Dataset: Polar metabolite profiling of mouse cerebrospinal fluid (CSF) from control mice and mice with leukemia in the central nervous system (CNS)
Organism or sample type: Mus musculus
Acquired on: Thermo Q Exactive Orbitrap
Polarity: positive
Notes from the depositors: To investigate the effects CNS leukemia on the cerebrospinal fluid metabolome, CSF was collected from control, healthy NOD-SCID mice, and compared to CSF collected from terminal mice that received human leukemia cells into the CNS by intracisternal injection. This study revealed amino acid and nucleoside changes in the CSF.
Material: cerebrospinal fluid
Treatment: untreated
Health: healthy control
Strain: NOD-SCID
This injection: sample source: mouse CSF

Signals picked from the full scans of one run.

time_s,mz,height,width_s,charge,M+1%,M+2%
818,175.125,1.0e6,21,-,-,-
818,116.070,9.8e5,21,-,-,-
818,117.138,4.9e5,284,-,-,-
818,386.206,3.0e5,15,-,-,-
818,175.134,1.6e5,19,-,-,-
820,197.101,7.3e5,18,-,-,-
820,185.118,2.6e5,15,-,-,-
820,155.106,2.1e5,271,-,-,-
820,138.105,2.0e5,13,-,-,-
820,219.082,1.5e5,19,-,-,-
821,175.111,1.1e6,21,-,-,-
821,175.129,4.6e5,19,-,-,-
821,175.059,3.1e5,11,-,-,-
821,175.182,3.1e5,18,-,-,-
821,175.131,2.6e5,21,-,-,-
821,159.168,2.0e5,189,-,-,-
821,207.109,1.6e5,18,-,-,-
821,154.097,1.6e5,131,-,-,-
823,176.116,2.1e6,21,1,7,-
823,184.124,1.7e6,21,-,-,-
823,70.065,5.3e5,37,-,-,-
823,167.103,2.2e5,19,-,-,-
823,122.084,1.9e5,23,-,-,-
823,187.131,1.6e5,21,-,-,-
824,175.112,9.7e5,21,-,-,-
824,184.130,5.4e5,18,-,-,-
824,175.109,4.7e5,27,-,-,-
824,175.056,3.6e5,21,-,-,-
824,175.180,3.6e5,19,-,-,-
824,157.108,2.5e5,23,-,-,-
824,114.104,1.4e5,95,-,-,-
826,185.184,3.1e5,384,-,-,-
828,199.180,2.3e5,275,-,-,-
828,185.134,1.7e5,18,-,-,-
829,83.060,2.5e6,54,-,-,-
829,158.165,1.8e6,327,-,-,-
829,100.112,1.1e6,435,-,-,-
829,135.101,9.0e5,475,-,-,-
829,186.196,8.5e5,470,-,-,-
829,116.107,8.3e5,451,-,-,-
829,145.170,5.4e5,341,-,-,-
829,156.149,4.8e5,338,-,-,-
829,75.093,1.7e5,276,-,-,-
829,212.104,1.7e5,193,-,-,-
831,87.092,2.0e6,378,-,-,-
831,182.165,1.0e6,464,-,-,-
831,126.127,2.6e5,386,-,-,-
831,260.171,2.3e5,23,-,-,-
831,86.096,1.7e5,78,-,-,-
831,273.253,1.7e5,288,-,-,-
833,865.678,1.4e5,23,-,-,-
834,132.076,1.2e6,6,-,-,-
834,114.110,8.2e5,424,-,-,-
834,161.092,2.6e5,113,-,-,-
834,212.104,1.8e5,81,-,-,-
834,305.133,1.7e5,23,-,-,-
834,138.105,1.5e5,8,-,-,-
834,141.113,1.5e5,159,-,-,-
836,144.065,1.2e6,29,-,-,-
836,865.805,1.7e5,16,-,-,-
836,140.070,1.5e5,160,-,-,-
837,865.931,2.8e5,8,-,-,-
837,923.526,2.1e5,34,-,-,-
837,923.258,1.7e5,13,-,-,-
837,923.725,1.7e5,13,-,-,-
837,212.084,1.6e5,24,-,-,-
842,923.459,2.1e5,34,-,-,-
842,187.107,1.9e5,52,-,-,-
844,189.134,5.4e5,21,-,-,-
844,436.341,5.4e5,331,-,-,-
844,923.592,2.1e5,21,-,-,-
847,228.195,4.9e5,387,-,-,-
849,171.149,3.7e5,467,-,-,-
849,169.170,1.6e5,244,-,-,-
849,279.118,1.5e5,37,-,-,-
849,253.102,1.5e5,70,-,-,-
854,317.061,1.6e5,13,-,-,-
858,428.274,5.8e5,317,-,-,-
858,116.126,4.3e5,344,-,-,-
858,362.071,1.5e5,13,-,-,-
862,205.082,6.9e5,28,-,-,-
863,132.077,5.2e5,13,-,-,-
870,74.098,4.9e5,6,-,-,-
881,119.081,6.9e5,65,-,-,-
881,221.113,1.8e5,37,-,-,-
886,212.084,1.5e5,63,-,-,-
889,284.196,1.4e6,303,-,-,-
889,194.117,6.1e5,484,-,-,-
899,358.233,1.6e5,146,-,-,-
904,166.064,1.8e5,185,-,-,-
906,83.060,2.4e6,26,-,-,-
910,285.199,2.4e5,187,-,-,-
910,290.268,1.8e5,320,-,-,-
910,286.116,1.7e5,183,-,-,-
910,437.344,1.5e5,293,-,-,-
914,159.149,2.3e6,392,-,-,-
914,157.133,1.4e6,384,1,10,-
914,202.180,5.8e5,460,-,-,-
914,133.133,3.0e5,230,-,-,-
914,158.154,2.0e5,328,-,-,-
915,212.084,1.5e5,115,-,-,-
917,207.097,1.2e6,29,1,9,-
917,128.082,1.4e5,75,-,-,-
919,189.087,4.2e5,32,-,-,-
922,212.105,1.5e5,132,-,-,-
923,257.932,3.0e5,24,-,-,-
923,419.314,1.4e5,271,-,-,-
927,146.092,2.7e5,49,-,-,-
928,74.094,1.7e5,23,-,-,-
930,126.055,1.1e6,11,-,-,-
935,173.117,1.4e5,266,-,-,-
936,83.060,2.1e6,29,-,-,-
936,206.113,1.9e6,29,1,9,3
936,194.084,7.2e5,328,-,-,-
936,217.191,2.9e5,227,-,-,-
936,160.152,2.1e5,314,-,-,-
943,144.982,1.0e6,70,-,-,-
945,141.138,1.6e6,24,-,-,-
945,168.138,1.5e5,298,-,-,-
948,126.066,3.1e5,54,-,-,-
949,162.087,1.0e6,44,-,-,-
949,144.077,5.0e5,42,-,-,-
949,339.263,3.9e5,195,-,-,-
949,117.066,3.6e5,41,-,-,-
951,236.123,8.6e5,32,-,-,-
951,429.278,1.6e5,187,-,-,-
953,241.154,2.7e5,240,-,-,-
953,400.243,1.5e5,89,-,-,-
953,277.198,1.4e5,193,-,-,-
956,87.092,1.9e6,44,-,-,-
958,276.195,6.7e5,311,-,-,-
959,237.108,1.7e5,39,-,-,-
961,147.076,1.0e6,42,-,-,-
961,75.055,7.5e5,54,-,-,-
961,142.122,2.7e5,290,-,-,-
966,100.112,7.6e5,70,-,-,-
966,132.077,2.4e5,6,-,-,-
967,177.087,5.4e5,37,-,-,-
972,83.060,2.2e6,70,-,-,-
982,163.071,1.1e6,34,-,-,-
982,132.077,2.5e5,11,-,-,-
982,134.092,2.1e5,42,-,-,-
982,109.101,1.6e5,219,-,-,-
984,172.133,1.2e6,352,-,-,-
988,173.136,1.5e5,240,-,-,-
993,212.085,1.4e5,50,-,-,-
998,128.953,1.2e6,42,-,-,-
998,197.017,2.3e5,110,-,-,-
998,119.039,1.9e5,133,-,-,-
1003,144.982,8.8e5,29,-,-,-
1005,87.092,2.1e6,10,-,-,-
1005,105.066,2.1e6,31,1,4,-
1005,141.138,1.6e6,10,-,-,-
1005,89.107,6.0e5,89,-,-,-
1005,112.087,4.1e5,225,-,-,-
1005,131.118,2.7e5,274,-,-,-
1005,374.902,1.8e5,34,-,-,-
1006,143.039,6.5e5,148,-,-,-
1006,74.098,2.2e5,24,-,-,-
1008,74.098,3.2e5,23,-,-,-
1008,296.925,1.4e5,26,-,-,-
1010,147.168,1.9e5,34,-,-,-
1014,87.092,1.8e6,13,-,-,-
1014,141.138,1.4e6,13,-,-,-
1014,203.223,9.4e5,24,-,-,-
1014,144.065,5.6e5,19,-,-,-
1014,250.050,2.5e5,11,-,-,-
1014,166.084,1.7e5,13,-,-,-
1014,405.198,1.6e5,19,-,-,-
1016,146.165,2.5e6,32,-,-,-
1016,165.094,1.4e5,15,-,-,-
1016,316.187,1.4e5,16,-,-,-
1018,144.927,3.4e5,37,-,-,-
1019,130.957,1.9e6,6,-,-,-
1019,83.060,1.8e6,24,-,-,-
1019,140.971,3.6e5,13,-,-,-
1019,180.964,3.3e5,16,-,-,-
1019,226.936,2.3e5,23,-,-,-
1019,215.222,1.7e5,19,-,-,-
1021,212.032,1.1e6,24,-,-,-
1021,186.944,3.2e5,21,-,-,-
1021,484.894,2.0e5,10,-,-,-
1021,140.068,1.8e5,6,-,-,-
1021,286.927,1.7e5,6,-,-,-
1024,181.008,5.5e5,29,-,-,-
1024,283.957,4.7e5,17,-,-,-
1024,128.942,3.7e5,8,-,-,-
1024,128.968,2.8e5,8,-,-,-
1024,84.963,2.7e5,11,-,-,-
1024,202.990,2.1e5,8,-,-,-
1024,186.912,1.7e5,11,-,-,-
1026,128.993,1.2e6,8,-,-,-
1026,332.868,6.4e5,35,-,-,-
1026,128.940,6.4e5,10,-,-,-
1026,128.966,6.2e5,30,-,-,-
1026,226.904,5.6e5,19,-,-,-
1026,294.872,4.0e5,30,-,-,-
1026,168.938,3.9e5,11,-,-,-
1026,315.905,3.4e5,36,-,-,-
1026,504.803,3.4e5,11,-,-,-
1026,334.865,2.1e5,16,-,-,-
1027,292.875,1.1e6,33,-,-,-
1027,539.845,1.1e6,8,-,-,-
1027,990.755,1.0e6,33,-,-,-
1027,274.925,9.2e5,25,-,-,-
1027,128.944,6.1e5,38,-,-,-
1027,803.283,5.9e5,29,-,-,-
1027,150.997,5.0e5,24,-,-,-
1027,792.792,4.4e5,17,-,-,-
1027,243.964,4.1e5,14,-,-,-
1027,899.728,3.8e5,30,-,-,-
1027,413.265,3.6e5,43,-,-,-
1027,234.933,3.4e5,8,-,-,-
1027,196.940,2.0e5,11,-,-,-
1029,128.947,1.7e6,14,-,-,-
1029,128.914,1.4e6,14,-,-,-
1029,128.944,6.8e5,13,-,-,-
1029,209.972,6.6e5,41,-,-,-
1029,488.868,6.0e5,36,-,-,-
1029,253.931,5.2e5,16,-,-,-
1029,168.953,5.0e5,14,-,-,-
1029,528.886,4.3e5,46,-,-,-
1029,209.942,3.5e5,6,-,-,-
1029,463.871,3.4e5,32,-,-,-
1029,655.328,3.4e5,17,-,-,-
1029,274.787,2.6e5,11,-,-,-
1030,771.782,1.4e6,29,-,-,-
1030,709.782,1.1e6,25,-,-,-
1030,616.813,5.6e5,30,-,-,-
1030,781.802,5.2e5,19,-,-,-
1030,938.275,4.4e5,21,-,-,-
1030,918.766,3.8e5,22,-,-,-
1030,359.895,3.0e5,22,-,-,-
1030,544.797,2.9e5,14,-,-,-
1030,210.942,2.8e5,17,-,-,-
1030,422.870,2.2e5,21,-,-,-
1032,605.790,1.2e6,30,-,-,-
1032,659.776,9.3e5,30,1,50,-
1032,550.836,8.7e5,25,-,-,-
1032,876.274,7.8e5,29,2,54,-
1032,939.745,6.7e5,22,-,-,-
1032,466.886,4.7e5,40,-,-,-
1032,722.777,4.3e5,21,-,-,-
1032,941.718,4.2e5,21,-,-,-
1032,84.963,4.1e5,27,-,-,-
1032,514.832,3.9e5,38,-,-,-
1032,728.820,3.7e5,30,-,-,-
1032,376.858,2.8e5,19,-,-,-
1032,528.855,2.6e5,24,-,-,-
1032,186.956,2.5e5,24,-,-,-
1032,172.979,2.2e5,33,-,-,-
1034,769.809,2.6e6,30,1,25,-
1034,954.682,1.8e6,30,-,-,-
1034,866.759,1.5e6,24,-,-,-
1034,157.083,1.4e6,36,-,-,-
1034,758.818,1.4e6,27,-,-,-
1034,561.827,1.1e6,24,-,-,-
1034,699.794,9.9e5,29,-,-,-
1034,320.903,9.0e5,36,-,-,-
1034,877.745,9.0e5,27,-,-,-
1034,889.744,8.5e5,27,-,-,-
1034,812.302,8.1e5,29,2,84,-
1034,773.754,7.9e5,25,-,-,-
1034,442.900,7.4e5,40,-,-,-
1034,890.708,6.1e5,8,-,-,-
1034,718.831,5.8e5,33,-,-,-
1034,70.753,3.2e5,30,-,-,-
1034,70.315,2.9e5,36,-,-,-
1034,147.998,2.8e5,35,-,-,-
1034,106.045,2.7e5,19,-,-,-
1034,80.948,2.7e5,21,-,-,-
1034,316.906,2.7e5,30,-,-,-
1035,833.783,2.6e6,29,-,-,-
1035,875.773,2.4e6,27,1,17,-
1035,749.800,2.3e6,29,-,-,-
1035,342.885,1.9e6,36,-,-,-
1035,895.783,1.7e6,27,-,-,-
1035,932.701,1.6e6,30,-,-,-
1035,634.818,1.6e6,30,-,-,-
1035,581.836,1.6e6,30,-,-,-
1035,487.841,1.5e6,30,-,-,-
1035,623.827,1.5e6,29,-,-,-
1035,870.700,1.5e6,27,-,-,-
1035,937.774,1.4e6,29,-,-,-
1035,897.755,1.4e6,25,-,-,-
1035,526.830,1.2e6,32,-,-,-
1035,793.764,1.1e6,30,-,-,-
1035,815.746,1.0e6,29,-,-,-
1035,234.907,1.0e6,40,-,-,-
1035,739.812,9.9e5,30,1,38,-
1035,761.794,9.7e5,24,1,31,-
1035,169.949,9.4e5,43,-,-,-
1035,302.904,9.3e5,43,-,-,-
1035,959.755,8.8e5,27,-,-,-
1035,896.284,6.3e5,30,-,-,-
1035,678.780,6.3e5,14,-,-,-
1035,317.915,6.2e5,35,-,-,-
1035,466.840,6.0e5,24,-,-,-
1035,128.969,6.0e5,14,-,-,-
1035,918.265,5.5e5,22,-,-,-
1035,743.758,5.3e5,13,-,-,-
1035,532.831,4.8e5,19,-,-,-
1035,921.708,4.2e5,24,-,-,-
1035,611.867,3.4e5,35,-,-,-
1035,542.319,3.0e5,13,-,-,-
1035,856.265,2.9e5,22,-,-,-
1035,275.031,2.9e5,21,-,-,-
1035,162.997,2.6e5,36,-,-,-
1035,82.088,2.5e5,29,-,-,-
1035,86.974,2.2e5,21,-,-,-
1037,696.818,2.3e6,30,-,-,-
1037,917.764,1.7e6,24,-,-,-
1037,751.772,1.3e6,19,-,-,-
1037,948.763,1.2e6,29,1,25,-
1037,601.846,7.9e5,24,-,-,-
1037,426.867,7.8e5,33,-,-,-
1037,837.726,6.8e5,19,-,-,-
1037,770.310,6.8e5,27,2,97,-
1037,297.921,6.6e5,38,-,-,-
1037,697.319,6.0e5,10,-,-,-
1037,979.764,4.9e5,22,-,-,-
1037,710.284,3.9e5,17,-,-,-
1037,753.746,3.9e5,17,-,-,-
1037,550.868,3.9e5,43,-,-,-
1037,142.967,3.9e5,27,-,-,-
1037,887.265,3.8e5,25,2,68,-
1037,970.744,3.7e5,17,-,-,-
1037,719.302,3.4e5,22,-,-,-
1037,70.754,3.2e5,32,-,-,-
1037,70.315,3.0e5,35,-,-,-
1037,91.419,2.9e5,25,-,-,-
1038,665.818,2.1e6,29,-,-,-
1038,813.773,1.9e6,27,-,-,-
1038,855.763,1.8e6,19,-,-,-
1038,398.884,1.5e6,35,-,-,-
1038,643.836,1.3e6,29,-,-,-
1038,603.818,1.3e6,29,-,-,-
1038,835.755,1.2e6,21,-,-,-
1038,762.763,1.1e6,19,-,-,-
1038,583.809,1.0e6,19,-,-,-
1038,740.782,1.0e6,30,-,-,-
1038,824.763,1.0e6,25,-,-,-
1038,625.785,9.3e5,19,-,-,-
1038,866.723,8.9e5,32,-,-,-
1038,854.292,7.2e5,16,-,-,-
1038,499.826,7.1e5,29,-,-,-
1038,781.301,6.5e5,27,-,-,-
1038,128.963,6.5e5,35,-,-,-
1038,677.310,5.5e5,22,-,-,-
1038,792.293,5.4e5,30,-,-,-
1038,464.855,5.4e5,33,-,-,-
1038,976.664,4.6e5,29,-,-,-
1038,868.728,4.4e5,16,-,-,-
1038,624.328,4.2e5,25,-,-,-
1038,898.257,4.2e5,22,-,-,-
1038,930.727,4.0e5,25,-,-,-
1038,448.862,3.3e5,29,-,-,-
1038,274.885,3.2e5,19,-,-,-
1038,73.195,2.9e5,27,-,-,-
1038,943.690,2.7e5,22,-,-,-
1038,103.193,1.8e5,14,-,-,-
1038,84.532,1.8e5,19,-,-,-
1040,886.762,1.5e6,29,1,17,-
1040,541.818,1.4e6,25,-,-,-
1040,687.799,1.3e6,22,-,-,-
1040,667.791,1.2e6,29,-,-,-
1040,612.836,1.1e6,29,-,-,-
1040,488.841,9.4e5,32,-,-,-
1040,823.293,8.3e5,21,2,115,-
1040,761.291,7.0e5,19,-,-,-
1040,846.744,6.6e5,29,-,-,-
1040,750.302,6.5e5,13,-,-,-
1040,784.744,6.0e5,27,-,-,-
1040,666.320,5.9e5,19,-,-,-
1040,765.740,5.9e5,27,-,-,-
1040,398.840,5.9e5,30,-,-,-
1040,845.274,5.1e5,21,-,-,-
1040,822.741,4.4e5,29,-,-,-
1040,236.933,4.3e5,35,-,-,-
1040,700.796,4.3e5,33,-,-,-
1040,689.772,4.0e5,25,-,-,-
1040,382.904,4.0e5,25,-,-,-
1040,949.264,4.0e5,25,2,74,-
1040,695.849,3.9e5,41,-,-,-
1040,438.832,3.7e5,41,-,-,-
1040,72.758,3.2e5,36,-,-,-
1040,836.255,3.1e5,14,-,-,-
1040,849.721,2.6e5,16,-,-,-
1040,909.247,2.5e5,16,-,-,-
1040,158.081,2.1e5,8,-,-,-
1040,100.752,1.8e5,19,-,-,-
1041,727.818,2.4e6,29,-,-,-
1041,718.800,1.9e6,27,-,-,-
1041,842.800,1.9e6,27,-,-,-
1041,968.773,1.7e6,32,1,18,-
1041,128.914,1.6e6,16,-,-,-
1041,910.720,1.4e6,27,-,-,-
1041,656.800,1.3e6,27,-,-,-
1041,645.809,1.2e6,30,-,-,-
1041,274.894,1.2e6,40,-,-,-
